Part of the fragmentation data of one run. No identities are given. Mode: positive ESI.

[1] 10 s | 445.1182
mz = { 429.0879, 143.0432, 200.7617, 191.7800, 343.4220, 262.9330, 190.8153, 348.9533, 199.8680, 315.3308, 315.1336, 315.2296, 341.4156, 307.6994 };
intensity = { 100, 18, 16, 15, 14, 11, 10, 9, 9, 8, 8, 8, 8, 7 };

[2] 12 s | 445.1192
mz = { 429.0878, 200.7668, 262.9325, 190.8230, 341.0175, 343.4237, 190.7976, 359.0285, 315.3009, 199.8691, 348.9083, 170.9624, 143.0224, 143.0286 };
intensity = { 100, 14, 14, 14, 11, 10, 10, 9, 9, 8, 8, 8, 8, 8 };

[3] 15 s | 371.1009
mz = { 355.0687, 343.4137, 143.0319, 348.9484, 200.7627, 262.9251, 315.0470, 307.6762, 199.8679, 315.0960, 190.7856, 315.2550, 283.3345, 344.4087 };
intensity = { 100, 17, 17, 15, 14, 12, 11, 9, 9, 7, 7, 6, 6, 6 };

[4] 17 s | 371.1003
mz = { 355.0691, 200.7659, 143.0366, 191.7724, 262.9316, 307.6858, 190.7925, 348.9620, 343.4229, 199.8651, 353.2087, 341.3861, 315.2957, 156.9836 };
intensity = { 100, 16, 15, 13, 11, 10, 9, 9, 9, 9, 8, 7, 7, 6 };

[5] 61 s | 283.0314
mz = { 237.0356, 162.0213, 153.9987, 200.7621, 241.0306, 191.7741, 177.9975, 262.9496, 190.8315, 207.7639, 178.9718, 143.0386, 156.0766, 70.9212 };
intensity = { 100, 90, 58, 22, 18, 16, 14, 11, 11, 11, 11, 11, 10, 10 };

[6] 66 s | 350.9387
mz = { 252.9715, 158.9120, 230.9897, 200.7646, 143.0335, 343.4162, 215.0172, 315.1336, 262.9267, 199.8732, 348.9410, 307.6806, 190.8221, 214.8399 };
intensity = { 100, 40, 24, 6, 6, 5, 5, 5, 4, 4, 4, 3, 3, 3 };

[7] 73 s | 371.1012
mz = { 355.0690, 143.0388, 200.7623, 343.4187, 262.9290, 191.7739, 190.8354, 315.1306, 307.6914, 348.9423, 199.8715, 315.2674, 353.2199, 315.2323 };
intensity = { 100, 17, 16, 14, 13, 13, 10, 10, 9, 8, 8, 7, 7, 7 };

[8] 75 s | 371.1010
mz = { 355.0692, 200.7646, 191.7680, 143.0334, 207.7581, 190.8436, 307.6777, 262.9369, 341.3890, 199.8691, 348.9462, 190.8602, 315.1465, 190.7910 };
intensity = { 100, 11, 11, 10, 8, 7, 7, 7, 7, 6, 6, 6, 5, 5 };

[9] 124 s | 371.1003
mz = { 355.0685, 353.1895, 143.0279, 173.0634, 200.7674, 343.4159, 199.8754, 262.9287, 315.0022, 190.8319, 341.3807, 348.9352, 314.8280, 199.8208 };
intensity = { 100, 18, 14, 13, 11, 9, 9, 6, 6, 6, 6, 5, 5, 5 };

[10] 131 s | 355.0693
mz = { 285.0087, 266.9984, 143.0418, 200.7648, 343.4230, 191.7778, 268.9767, 262.9327, 190.8180, 315.1033, 199.8736, 307.6991, 190.7972, 315.3096 };
intensity = { 100, 41, 16, 15, 15, 15, 13, 12, 9, 8, 8, 8, 8, 7 };

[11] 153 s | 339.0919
mz = { 181.0716, 200.7670, 262.9313, 321.0814, 191.7888, 307.7144, 311.1005, 190.7891, 143.0494, 199.8792, 315.1529, 278.8013, 177.2246, 190.8393 };
intensity = { 100, 13, 12, 11, 9, 8, 7, 7, 7, 7, 6, 6, 6, 5 };

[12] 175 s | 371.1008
mz = { 355.0686, 200.7728, 262.9424, 143.0302, 156.9782, 207.7557, 307.6745, 341.4084, 353.1920, 315.0224, 199.8786, 348.9412, 309.1596, 315.0932 };
intensity = { 100, 10, 9, 9, 7, 7, 7, 7, 7, 6, 5, 5, 5, 5 };

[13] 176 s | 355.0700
mz = { 285.0088, 266.9983, 268.9763, 262.9370, 143.0370, 200.7713, 191.7735, 314.9159, 199.8788, 353.2122, 341.3974, 307.6833, 314.7978, 156.9839 };
intensity = { 100, 39, 21, 19, 19, 16, 14, 11, 10, 10, 10, 9, 9, 9 };

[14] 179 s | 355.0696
mz = { 285.0091, 266.9981, 197.0670, 200.7734, 191.7696, 262.9284, 343.4177, 143.0353, 268.9775, 315.0913, 307.6852, 199.8755, 314.8914, 315.1430 };
intensity = { 100, 37, 26, 16, 15, 14, 13, 13, 10, 10, 10, 8, 7, 6 };

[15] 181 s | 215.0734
mz = { 151.0749, 143.0387, 200.7708, 191.7755, 190.9920, 70.9212, 156.9848, 190.7830, 51.9369, 121.1539, 199.8757, 51.9418, 191.0087, 190.9698 };
intensity = { 100, 10, 9, 8, 6, 6, 5, 4, 4, 4, 4, 4, 4, 3 };

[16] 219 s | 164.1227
mz = { 137.1118, 136.1055, 146.0895, 145.0832, 133.0831, 143.0370, 70.9211, 76.9219, 156.9832, 149.9004, 51.9249, 100.0995 };
intensity = { 100, 81, 12, 10, 9, 9, 7, 6, 6, 4, 4, 4 };

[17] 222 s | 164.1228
mz = { 137.1119, 136.1056, 146.0900, 145.0836, 134.0902, 122.0898, 133.0836, 143.0474, 122.0268 };
intensity = { 100, 75, 14, 12, 8, 5, 5, 4, 4 };

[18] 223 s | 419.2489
mz = { 210.1280, 192.0952, 193.1017, 200.7721, 191.0887, 191.7859, 143.0470, 262.9509, 207.7653, 307.7060, 348.9530, 341.4132, 314.8238 };
intensity = { 100, 26, 11, 7, 6, 6, 5, 5, 4, 4, 4, 4, 3 };

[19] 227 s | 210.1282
mz = { 192.0950, 193.1013, 191.0887, 191.7897, 200.7742, 70.9211, 199.8796, 143.0502, 207.7565, 156.9981, 51.9475, 190.8009, 190.7771, 76.9297 };
intensity = { 100, 53, 24, 9, 7, 7, 6, 6, 4, 4, 4, 3, 3, 3 };

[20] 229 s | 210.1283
mz = { 192.0950, 193.1012, 191.0892, 143.0449, 191.7832, 200.7772 };
intensity = { 100, 50, 25, 20, 20, 18 };

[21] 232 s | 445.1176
mz = { 429.0878, 200.7761, 191.7769, 143.0399, 262.9488, 307.6943, 341.3929, 341.0166, 314.9529, 207.7614, 199.8792, 353.2169, 359.0259, 341.3450 };
intensity = { 100, 15, 13, 12, 11, 10, 10, 9, 9, 8, 8, 7, 7, 6 };

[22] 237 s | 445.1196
mz = { 429.0880, 200.7765, 262.9528, 207.7643, 191.7722, 143.0367, 353.2102, 341.0171, 307.6896, 349.0059, 314.9531, 314.9918, 315.0862, 199.8791 };
intensity = { 100, 18, 14, 13, 13, 12, 8, 7, 7, 7, 7, 7, 7, 7 };

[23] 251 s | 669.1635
mz = { 507.1123, 480.7085, 467.4799, 353.1742, 200.7718, 173.0562, 331.0826, 262.9566, 474.9417, 207.7701, 315.1375, 348.9391, 315.0113, 190.7746 };
intensity = { 100, 33, 22, 17, 15, 15, 14, 13, 11, 9, 8, 7, 7, 6 };

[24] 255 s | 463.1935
mz = { 287.1611, 191.1037, 200.7757, 143.0237, 262.9536, 315.0532, 314.8491, 314.9647, 237.1007, 348.9036, 445.1155, 314.8805, 207.7654 };
intensity = { 100, 34, 8, 7, 6, 4, 4, 3, 3, 3, 3, 3, 3 };

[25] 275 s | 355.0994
mz = { 285.0093, 266.9990, 163.0382, 200.7722, 268.9763, 143.0361, 262.9438, 315.0399, 207.7583, 314.9248, 348.9315, 191.7727, 199.8875, 339.0341 };
intensity = { 100, 38, 27, 20, 14, 14, 13, 11, 11, 10, 10, 10, 9, 9 };

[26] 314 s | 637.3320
mz = { 443.2897, 591.3248, 467.4503, 397.2842, 572.1440, 191.7724, 200.7775, 262.9426, 207.7582, 190.7933, 474.9432, 307.6896, 314.9824, 315.1627 };
intensity = { 100, 47, 30, 30, 28, 17, 14, 12, 12, 11, 11, 10, 9, 8 };

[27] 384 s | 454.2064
mz = { 278.1746, 191.9705, 200.7794, 143.1852, 239.7975, 262.9387, 348.9420, 308.0085, 207.7544, 199.8821, 190.8188, 314.9397, 315.0852, 315.3143 };
intensity = { 100, 10, 10, 9, 9, 8, 8, 7, 7, 6, 5, 4, 4, 4 };

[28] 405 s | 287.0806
mz = { 177.0668, 200.7765, 239.8059, 143.1902, 191.9786, 207.7672, 70.9211, 262.9500, 170.9877, 77.0044 };
intensity = { 100, 7, 6, 6, 6, 4, 3, 3, 3, 3 };

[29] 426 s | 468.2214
mz = { 292.1897, 200.7757, 143.1848, 239.7981, 191.9701, 343.4262, 308.0060, 262.9403, 314.9074, 348.9445, 199.8828, 314.7619, 266.8500, 181.8242 };
intensity = { 100, 16, 15, 15, 14, 14, 12, 11, 11, 8, 7, 7, 6, 6 };

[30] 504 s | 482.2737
mz = { 271.2048, 467.4662, 200.7870, 262.9498, 199.8859, 253.1943, 207.7627, 143.1910, 474.9402, 447.2399, 314.9669, 190.8056, 348.9442, 174.0549 };
intensity = { 100, 30, 17, 16, 12, 12, 12, 12, 12, 10, 9, 8, 7, 6 };

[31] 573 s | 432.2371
mz = { 387.1796, 143.0319, 200.7807, 262.9409, 207.7571, 281.0988, 199.8853, 314.7442, 369.1664, 353.2030, 314.9313, 199.8344, 307.6827, 314.7903 };
intensity = { 100, 10, 10, 10, 8, 7, 6, 6, 6, 5, 4, 4, 4, 3 };

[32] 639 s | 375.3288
mz = { 313.2362, 211.2055, 353.1776, 173.0580, 143.0230, 200.7820, 207.7550, 262.9649, 262.9386, 199.8896, 314.8897, 314.8123, 314.7638, 90.0909 };
intensity = { 100, 25, 21, 14, 12, 11, 10, 7, 7, 7, 7, 6, 5, 5 };

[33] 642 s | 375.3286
mz = { 313.2365, 211.2048, 143.0343, 200.7809, 343.4258, 191.7678, 199.8922, 262.9362, 307.6821, 314.7530, 314.6679, 353.2041, 156.9825, 163.9240 };
intensity = { 100, 31, 14, 13, 10, 10, 8, 8, 7, 7, 6, 6, 5, 5 };

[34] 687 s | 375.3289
mz = { 313.2365, 211.2051, 200.7799, 262.9492, 143.0318, 207.7604, 348.9398, 314.9073, 314.7193, 228.7867, 280.0176, 199.8917, 353.1982, 236.9921 };
intensity = { 100, 24, 14, 11, 11, 9, 8, 8, 6, 5, 5, 5, 5, 5 };

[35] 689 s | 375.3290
mz = { 313.2369, 200.7824, 211.2053, 143.0316, 199.8877, 307.6737, 262.9377, 156.9784, 314.7240, 314.8804, 236.8732, 237.2333, 315.0424 };
intensity = { 100, 17, 15, 11, 10, 9, 8, 8, 7, 7, 5, 5, 5 };

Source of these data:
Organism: Homo sapiens
Mass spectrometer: LTQ Orbitrap
Study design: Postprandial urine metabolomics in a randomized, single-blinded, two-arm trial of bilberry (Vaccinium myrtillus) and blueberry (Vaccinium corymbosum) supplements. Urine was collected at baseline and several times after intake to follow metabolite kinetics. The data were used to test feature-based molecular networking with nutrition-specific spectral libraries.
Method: positive ionization, DDA, LTQ Orbitrap
Material: urine
Time: 120 min
Treatment: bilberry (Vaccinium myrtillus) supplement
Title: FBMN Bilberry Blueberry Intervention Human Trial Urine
